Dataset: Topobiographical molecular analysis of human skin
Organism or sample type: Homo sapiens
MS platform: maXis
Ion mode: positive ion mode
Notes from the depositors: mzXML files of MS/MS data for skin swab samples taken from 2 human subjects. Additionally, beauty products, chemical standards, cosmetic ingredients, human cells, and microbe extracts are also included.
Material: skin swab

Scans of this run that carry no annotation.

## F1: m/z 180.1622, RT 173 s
#mass/charge,RelativeIntensity
101.098,11
104.033,5
107.071,93
108.074,7
111.015,7
119.056,20
126.044,16
128.061,16
131.037,6
145.016,8
147.035,4
149.064,4
154.075,54
163.029,19
163.133,100
164.138,18
169.098,6
175.066,8

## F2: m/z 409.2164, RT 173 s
#mass/charge,RelativeIntensity
97.102,4
97.960,3
111.011,9
113.030,9
129.023,5
131.036,15
147.032,6
149.049,8
175.067,7
193.072,9
219.088,5
238.108,6
247.085,100
248.088,13
250.097,4
265.097,31
266.111,5
363.205,8

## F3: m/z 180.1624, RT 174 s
#mass/charge,RelativeIntensity
89.062,5
101.097,7
107.070,58
108.073,5
108.995,4
119.054,8
126.045,10
128.060,10
129.021,3
145.017,7
145.124,3
154.075,36
157.054,4
163.027,9
163.134,100
164.137,14
165.136,4
175.064,6

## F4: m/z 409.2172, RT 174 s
#mass/charge,RelativeIntensity
113.026,8
127.010,5
129.021,9
147.036,6
149.048,5
167.059,6
175.065,9
185.109,6
193.072,5
201.078,5
219.088,8
237.097,5
247.085,100
248.089,7
249.089,5
265.095,28
363.207,15
364.207,7

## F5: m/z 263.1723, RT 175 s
#mass/charge,RelativeIntensity
100.970,4
112.029,4
117.934,4
129.023,4
131.034,5
145.016,6
157.055,6
163.028,12
182.106,100
183.107,15
184.106,9
189.045,5
191.041,5
205.962,4
219.094,13
232.037,8
235.065,10
237.106,8

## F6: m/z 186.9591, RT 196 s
#mass/charge,RelativeIntensity
98.940,7
101.939,9
117.979,12
125.957,7
127.095,30
135.947,9
145.102,6
145.928,11
147.942,8
147.966,9
148.012,7
149.927,9
154.966,8
162.007,6
163.949,10
172.973,9
176.936,7
185.115,100

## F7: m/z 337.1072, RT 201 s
#mass/charge,RelativeIntensity
151.014,9
203.028,9
209.035,9
258.255,9
273.036,7
281.131,8
281.905,8
306.347,7
335.185,7
337.105,100

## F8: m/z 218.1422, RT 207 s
#mass/charge,RelativeIntensity
105.031,4
111.045,17
129.055,15
130.064,5
131.077,4
146.964,4
147.064,7
149.008,4
160.988,5
171.028,4
183.103,6
195.932,4
201.111,100
201.146,4
202.116,18
203.119,7
204.023,5
216.005,4

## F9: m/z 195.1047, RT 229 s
#mass/charge,RelativeIntensity
104.846,6
105.034,100
106.035,9
123.043,15
124.046,4
125.066,6
133.950,6
153.066,4
171.033,6
177.084,5
179.093,5

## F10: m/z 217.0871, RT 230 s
#mass/charge,RelativeIntensity
106.033,5
154.136,6
155.016,6
178.997,10
201.115,6
217.085,100

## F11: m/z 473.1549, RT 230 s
#mass/charge,RelativeIntensity
160.991,14
161.996,6
179.002,37
197.012,34
198.064,8
210.074,7
215.024,19
216.034,8
276.107,10
277.185,7
278.165,6
279.053,43
297.066,100
298.067,27
315.080,16
317.066,7
320.072,7
339.095,7

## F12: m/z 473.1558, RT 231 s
#mass/charge,RelativeIntensity
105.037,7
135.029,7
160.994,10
179.001,23
189.096,8
197.013,20
277.148,8
279.055,64
280.058,13
287.052,8
297.066,100
298.069,28
311.129,8
315.080,12
326.082,8
374.105,11
416.053,7
445.156,11

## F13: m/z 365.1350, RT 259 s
#mass/charge,RelativeIntensity
183.071,5
237.101,5
238.104,6
243.098,6
295.019,6
305.137,7
327.193,5
339.091,5
345.198,10
346.190,6
363.200,5
365.136,100

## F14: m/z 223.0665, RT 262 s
#mass/charge,RelativeIntensity
133.014,17
141.053,15
142.976,15
143.996,17
151.022,19
157.975,17
160.970,14
164.970,17
173.987,15
183.074,14
198.992,30
199.927,17
207.030,100
207.984,14
208.031,15
209.024,17
210.014,23
223.067,64

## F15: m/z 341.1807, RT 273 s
#mass/charge,RelativeIntensity
105.031,10
109.100,5
173.097,5
191.107,3
240.232,100
241.237,15
330.195,4

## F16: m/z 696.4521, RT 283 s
#mass/charge,RelativeIntensity
160.991,6
244.958,7
311.270,6
409.161,100
410.169,11
411.180,10
421.130,6
473.003,6
504.040,7
581.073,6
620.987,6
640.932,6

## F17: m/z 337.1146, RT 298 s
#mass/charge,RelativeIntensity
132.999,63
281.104,70
316.921,70
319.201,67
320.987,100

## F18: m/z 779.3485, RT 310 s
#mass/charge,RelativeIntensity
203.054,8
278.026,7
282.145,7
362.169,8
365.146,9
366.137,7
397.066,7
415.205,5
437.192,100
438.199,36
439.185,11
439.215,12
629.672,6
733.386,7

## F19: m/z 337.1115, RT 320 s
#mass/charge,RelativeIntensity
156.030,69
171.104,75
180.934,69
239.066,69
253.118,63
278.053,88
322.185,59
335.178,100

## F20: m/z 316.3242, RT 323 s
#mass/charge,RelativeIntensity
105.033,8
106.042,4
149.060,14
159.971,4
295.108,4
298.310,4
316.320,100

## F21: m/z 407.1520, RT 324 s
#mass/charge,RelativeIntensity
133.063,7
165.073,6
196.013,5
323.161,23
324.167,5
324.243,5
341.181,6
343.823,3
351.154,5
374.174,6
378.204,6
385.266,5
407.147,100

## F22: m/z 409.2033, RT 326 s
#mass/charge,RelativeIntensity
105.033,2
130.006,3
149.983,2
191.109,4
268.121,3
323.163,6
324.165,2
343.263,3
387.204,3
403.182,2
407.036,2
407.142,4
409.199,100

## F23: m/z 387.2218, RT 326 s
#mass/charge,RelativeIntensity
107.050,11
115.052,7
118.078,8
119.086,9
132.054,10
135.081,12
136.082,7
145.061,21
147.080,13
173.097,18
174.097,11
191.106,100
192.110,20
219.140,10
237.150,66
238.152,12
253.121,8
333.201,9

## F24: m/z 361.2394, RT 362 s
#mass/charge,RelativeIntensity
105.031,5
163.074,22
164.077,5
204.080,5
277.178,5
284.743,5
299.819,5
327.275,5
331.077,6
336.898,5
361.236,100

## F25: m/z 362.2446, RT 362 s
#mass/charge,RelativeIntensity
105.035,39
163.073,100
164.088,30
250.079,23
323.113,29
341.229,35

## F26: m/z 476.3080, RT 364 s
#mass/charge,RelativeIntensity
107.045,10
124.973,8
135.080,8
161.097,7
173.098,9
181.951,6
191.107,100
192.109,11
235.133,6
277.125,7
288.891,6
309.203,39
323.165,15
324.172,6
337.182,10
434.158,6
448.812,6
460.276,9

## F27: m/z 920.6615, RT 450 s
#mass/charge,RelativeIntensity
247.932,20
248.919,16
249.905,12
256.965,12
299.929,14
321.930,31
348.973,12
432.955,12
433.940,28
453.946,28
523.945,13
545.964,13
565.964,34
657.972,12
677.979,100
678.970,19
789.987,47
790.996,17

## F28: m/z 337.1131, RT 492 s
#mass/charge,RelativeIntensity
301.218,100
314.008,84
334.897,84

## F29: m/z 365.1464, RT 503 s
#mass/charge,RelativeIntensity
107.967,100
145.968,92
149.018,84
214.963,80
296.862,76

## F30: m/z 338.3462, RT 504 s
#mass/charge,RelativeIntensity
100.077,25
116.970,16
121.105,18
135.116,16
149.131,25
165.175,16
212.188,25
240.235,27
303.304,23
322.315,37
336.092,16
338.341,100

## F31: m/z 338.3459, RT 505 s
#mass/charge,RelativeIntensity
95.092,30
97.063,34
107.967,25
113.098,29
114.098,26
129.989,36
133.072,33
153.128,29
156.136,30
177.016,27
254.250,41
269.278,26
273.845,27
274.882,27
303.304,59
321.315,100
322.318,30
338.343,93

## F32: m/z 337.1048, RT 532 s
#mass/charge,RelativeIntensity
107.967,5
151.096,3
165.870,5
165.927,4
172.117,4
182.867,5
204.945,4
239.250,5
335.256,4
337.106,100

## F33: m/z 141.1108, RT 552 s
#mass/charge,RelativeIntensity
96.092,6
98.064,6
100.113,6
110.085,6
112.088,30
113.091,6
115.124,6
128.967,7
141.114,100

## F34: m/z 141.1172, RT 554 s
#mass/charge,RelativeIntensity
98.071,25
98.962,12
112.086,100
113.090,18
138.985,16
139.050,15

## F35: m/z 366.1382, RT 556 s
#mass/charge,RelativeIntensity
239.989,22
366.141,100

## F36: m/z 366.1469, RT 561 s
#mass/charge,RelativeIntensity
184.894,26
188.112,19
191.929,18
243.100,19
244.106,40
333.208,24
347.308,25
366.143,100

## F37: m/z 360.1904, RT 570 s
#mass/charge,RelativeIntensity
105.034,32
107.967,6
115.088,7
121.971,7
158.959,10
163.075,100
164.081,20
165.078,7
192.945,17
226.947,7
295.179,5
309.239,8

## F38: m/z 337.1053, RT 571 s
#mass/charge,RelativeIntensity
111.088,6
184.891,4
199.093,7
335.185,17
337.108,100

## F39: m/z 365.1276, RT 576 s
#mass/charge,RelativeIntensity
107.971,73
142.122,100
151.095,65
158.931,73
200.861,96
243.093,88
285.195,77
313.177,88
314.216,73
329.205,65
363.237,58

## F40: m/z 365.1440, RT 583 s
#mass/charge,RelativeIntensity
105.033,100
125.941,74
201.166,70
225.093,85
241.204,70
243.101,70
327.215,78
346.275,74
347.271,85
363.222,89

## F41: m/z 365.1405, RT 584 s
#mass/charge,RelativeIntensity
107.070,3
107.968,3
129.992,3
158.966,3
179.093,5
214.966,3
226.955,3
243.101,6
299.251,3
365.137,100

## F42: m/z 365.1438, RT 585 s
#mass/charge,RelativeIntensity
107.966,59
151.099,78
153.034,74
158.965,100
234.967,74
268.196,74
278.284,78

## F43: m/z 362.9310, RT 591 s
#mass/charge,RelativeIntensity
105.033,23
107.969,27
136.005,22
158.967,65
161.081,22
163.073,100
164.077,36
184.892,23
192.938,27
226.953,49
243.100,15
349.293,33
